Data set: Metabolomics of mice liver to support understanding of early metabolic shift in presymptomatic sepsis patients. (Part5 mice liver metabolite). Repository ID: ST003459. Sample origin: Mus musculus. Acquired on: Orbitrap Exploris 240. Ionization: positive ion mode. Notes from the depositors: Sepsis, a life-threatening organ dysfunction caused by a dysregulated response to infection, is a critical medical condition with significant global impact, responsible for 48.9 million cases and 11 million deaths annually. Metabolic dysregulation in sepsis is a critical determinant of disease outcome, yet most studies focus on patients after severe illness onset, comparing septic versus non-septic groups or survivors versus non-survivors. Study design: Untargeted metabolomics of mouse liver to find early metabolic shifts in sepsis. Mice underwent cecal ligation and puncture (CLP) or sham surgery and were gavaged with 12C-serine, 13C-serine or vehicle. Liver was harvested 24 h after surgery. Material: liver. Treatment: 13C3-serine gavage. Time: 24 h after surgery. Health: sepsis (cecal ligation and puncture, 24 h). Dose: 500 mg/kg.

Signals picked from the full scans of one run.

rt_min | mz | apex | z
10.84 | 617.385 | 7.0e5 | 2
10.84 | 468.389 | 5.0e5 | -
10.85 | 336.326 | 3.1e5 | 1
10.86 | 595.372 | 7.8e5 | 2
10.86 | 424.363 | 3.4e5 | -
10.91 | 573.358 | 9.2e5 | 2
10.91 | 441.330 | 2.0e5 | 2
10.92 | 540.447 | 4.0e5 | 1
10.93 | 620.404 | 2.5e5 | -
10.94 | 551.345 | 9.3e5 | 2
10.95 | 399.359 | 4.7e5 | -
10.96 | 776.573 | 2.0e5 | 1
10.98 | 529.332 | 7.6e5 | 2
11.00 | 732.546 | 3.8e5 | 1
11.01 | 507.319 | 5.9e5 | 2
11.01 | 540.411 | 2.7e5 | 1
11.02 | 688.521 | 4.7e5 | 1
11.03 | 253.214 | 6.5e5 | 1
11.03 | 255.232 | 4.1e5 | -
11.04 | 485.306 | 3.4e5 | -
11.04 | 546.356 | 2.1e5 | -
11.04 | 580.361 | 2.0e5 | -
11.05 | 952.578 | 2.2e5 | 1
11.06 | 644.494 | 6.8e5 | 1
11.06 | 544.337 | 4.6e5 | 1
11.07 | 294.920 | 6.8e5 | -
11.07 | 507.794 | 5.7e5 | -
11.07 | 521.773 | 5.6e5 | -
11.07 | 71.086 | 2.6e5 | -
11.08 | 600.468 | 9.3e5 | 1
11.08 | 908.551 | 3.3e5 | 1
11.08 | 663.244 | 2.3e5 | -
11.10 | 413.266 | 1.1e6 | 1
11.10 | 518.322 | 6.6e5 | 1
11.10 | 429.240 | 2.2e5 | -
11.11 | 556.442 | 1.0e6 | 1
11.12 | 392.288 | 8.5e5 | 1
11.12 | 864.525 | 3.6e5 | 1
11.13 | 454.293 | 1.7e6 | 1
11.13 | 628.464 | 2.2e5 | -
11.14 | 512.416 | 1.2e6 | 1
11.16 | 468.389 | 1.2e6 | 1
11.16 | 485.811 | 1.1e6 | -
11.16 | 503.822 | 6.1e5 | -
11.16 | 820.500 | 4.0e5 | 1
11.16 | 470.812 | 2.2e5 | -
11.18 | 292.285 | 4.0e5 | -
11.18 | 297.240 | 2.3e5 | -
11.19 | 654.332 | 1.8e6 | 1
11.19 | 424.363 | 1.3e6 | 1
11.19 | 659.287 | 3.6e5 | -
11.19 | 637.305 | 2.6e5 | -
11.19 | 584.437 | 2.4e5 | -
11.21 | 380.337 | 9.6e5 | 1
11.21 | 363.311 | 6.5e5 | 1
11.21 | 776.473 | 4.8e5 | 1
11.22 | 319.284 | 1.0e6 | 1
11.22 | 336.311 | 7.1e5 | 1
11.25 | 732.447 | 3.6e5 | 1
11.27 | 269.247 | 3.4e5 | -
11.29 | 425.266 | 6.1e5 | 1
11.29 | 420.310 | 2.8e5 | 1
11.29 | 688.421 | 2.7e5 | 1
11.30 | 678.338 | 4.6e5 | -
11.30 | 403.284 | 2.3e5 | -
11.30 | 280.263 | 2.1e5 | -
11.32 | 698.264 | 9.5e5 | -
11.33 | 644.395 | 2.3e5 | 1
11.36 | 572.371 | 5.4e5 | 1
11.37 | 677.335 | 1.5e6 | -
11.38 | 379.284 | 5.5e5 | 1
11.39 | 401.266 | 8.3e5 | 1
11.39 | 746.563 | 3.0e5 | 1
11.39 | 289.274 | 2.1e5 | -
11.39 | 396.311 | 2.1e5 | -
11.40 | 294.920 | 4.5e5 | -
11.41 | 660.308 | 8.7e5 | -
11.41 | 87.082 | 5.6e5 | -
11.44 | 702.536 | 4.7e5 | 1
11.45 | 377.266 | 1.2e6 | 1
11.45 | 355.284 | 7.9e5 | 1
11.45 | 263.237 | 3.0e5 | -
11.45 | 661.311 | 2.7e5 | -
11.45 | 734.570 | 2.7e5 | -
11.45 | 337.273 | 2.5e5 | -
11.49 | 658.510 | 6.1e5 | 1
11.50 | 614.484 | 8.1e5 | 1
11.50 | 699.267 | 2.8e5 | 1
11.50 | 548.452 | 2.0e5 | 1
11.53 | 570.458 | 8.6e5 | 1
11.53 | 553.407 | 4.6e5 | -
11.56 | 485.811 | 1.8e6 | -
11.56 | 503.822 | 9.8e5 | -
11.56 | 294.920 | 5.4e5 | -
11.58 | 526.431 | 8.9e5 | 1
11.60 | 482.405 | 8.8e5 | 1
11.63 | 438.379 | 5.9e5 | -
11.63 | 480.309 | 5.2e5 | 1
11.63 | 371.363 | 2.9e5 | -
11.63 | 394.353 | 2.7e5 | 1
11.65 | 425.267 | 3.5e5 | 1
11.65 | 420.310 | 2.3e5 | -
11.65 | 299.258 | 2.1e5 | -
11.66 | 485.811 | 2.0e6 | -
11.66 | 503.822 | 9.2e5 | -
11.66 | 294.920 | 7.3e5 | -
11.66 | 470.812 | 4.2e5 | -
11.66 | 339.251 | 4.1e5 | 1
11.66 | 255.232 | 3.9e5 | 1
11.66 | 317.269 | 2.3e5 | -
11.66 | 507.793 | 2.1e5 | -
11.68 | 315.253 | 4.7e5 | -
11.69 | 548.371 | 4.9e5 | 1
11.69 | 284.331 | 2.3e5 | -
11.72 | 371.316 | 1.1e6 | 1
11.73 | 393.298 | 2.5e5 | -
11.74 | 554.176 | 7.7e5 | 1
11.74 | 371.101 | 4.7e5 | 1
11.75 | 427.378 | 2.4e5 | -
11.75 | 401.266 | 2.0e5 | -
11.79 | 658.510 | 4.9e5 | -
11.82 | 485.811 | 1.1e6 | -
11.82 | 294.920 | 6.3e5 | -
11.82 | 471.796 | 3.0e5 | -
11.82 | 615.487 | 2.4e5 | -
11.82 | 369.384 | 2.0e5 | -
11.83 | 430.389 | 7.4e5 | 1
11.85 | 570.458 | 8.1e5 | 1
11.89 | 377.266 | 2.2e5 | -
11.90 | 526.431 | 8.8e5 | 1
11.90 | 686.505 | 2.2e5 | -
11.91 | 483.408 | 2.3e5 | -
11.92 | 377.229 | 2.3e5 | -
11.94 | 482.405 | 8.0e5 | -
11.94 | 642.479 | 2.4e5 | 1
11.97 | 503.822 | 1.6e6 | -
11.97 | 471.795 | 8.8e5 | -
11.97 | 470.812 | 8.0e5 | -
11.97 | 294.920 | 7.9e5 | -
11.97 | 483.816 | 5.9e5 | -
11.97 | 300.290 | 4.8e5 | -
11.97 | 453.785 | 4.5e5 | -
11.97 | 517.837 | 4.4e5 | -
11.97 | 488.822 | 4.0e5 | -
11.97 | 489.805 | 3.9e5 | -
11.97 | 507.793 | 3.4e5 | -
11.97 | 501.826 | 2.9e5 | -
11.97 | 521.773 | 2.9e5 | -
11.98 | 388.394 | 2.2e5 | -
12.01 | 598.452 | 2.8e5 | 1
12.04 | 503.822 | 1.7e6 | -
12.04 | 471.796 | 1.1e6 | -
12.04 | 470.812 | 7.9e5 | -
12.04 | 294.920 | 6.3e5 | -
12.04 | 483.816 | 6.0e5 | -
12.04 | 489.806 | 5.0e5 | -
12.04 | 469.799 | 2.0e5 | -
12.08 | 554.428 | 3.4e5 | 1
12.11 | 471.795 | 3.1e5 | -
12.15 | 510.400 | 3.5e5 | 1
12.15 | 87.084 | 2.5e5 | -
12.18 | 278.245 | 8.7e5 | 1
12.19 | 466.374 | 2.0e5 | -
12.23 | 614.484 | 2.4e5 | 1
12.26 | 570.457 | 2.6e5 | 1
12.31 | 526.431 | 3.3e5 | 1
12.33 | 485.811 | 1.4e6 | -
12.33 | 503.822 | 8.0e5 | -
12.33 | 471.795 | 4.0e5 | -
12.33 | 470.812 | 4.0e5 | -
12.34 | 479.371 | 3.2e5 | 1
12.35 | 482.405 | 3.0e5 | -
12.39 | 471.795 | 1.1e6 | -
12.39 | 470.812 | 9.4e5 | -
12.39 | 483.816 | 7.4e5 | -
12.39 | 294.920 | 6.6e5 | -
12.39 | 507.793 | 3.7e5 | -
12.39 | 521.773 | 3.0e5 | -
12.39 | 385.379 | 2.2e5 | -
12.40 | 598.452 | 2.7e5 | -
12.40 | 439.379 | 2.5e5 | 1
12.41 | 369.240 | 5.6e5 | 1
12.41 | 289.274 | 2.9e5 | -
12.41 | 438.379 | 2.9e5 | -
12.42 | 394.353 | 2.3e5 | -
12.44 | 427.303 | 3.8e5 | 1
12.46 | 554.428 | 2.4e5 | -
12.48 | 87.082 | 6.6e5 | -
12.48 | 348.275 | 2.5e5 | -
12.48 | 333.300 | 2.3e5 | -
12.53 | 510.400 | 2.0e5 | -
12.58 | 503.822 | 1.4e6 | -
12.58 | 471.796 | 7.5e5 | -
12.58 | 470.812 | 6.5e5 | -
12.58 | 483.816 | 4.4e5 | -
12.58 | 294.920 | 4.0e5 | -
12.58 | 521.773 | 2.6e5 | -
12.62 | 503.822 | 1.5e6 | -
12.62 | 471.795 | 7.7e5 | -
12.62 | 470.812 | 6.3e5 | -
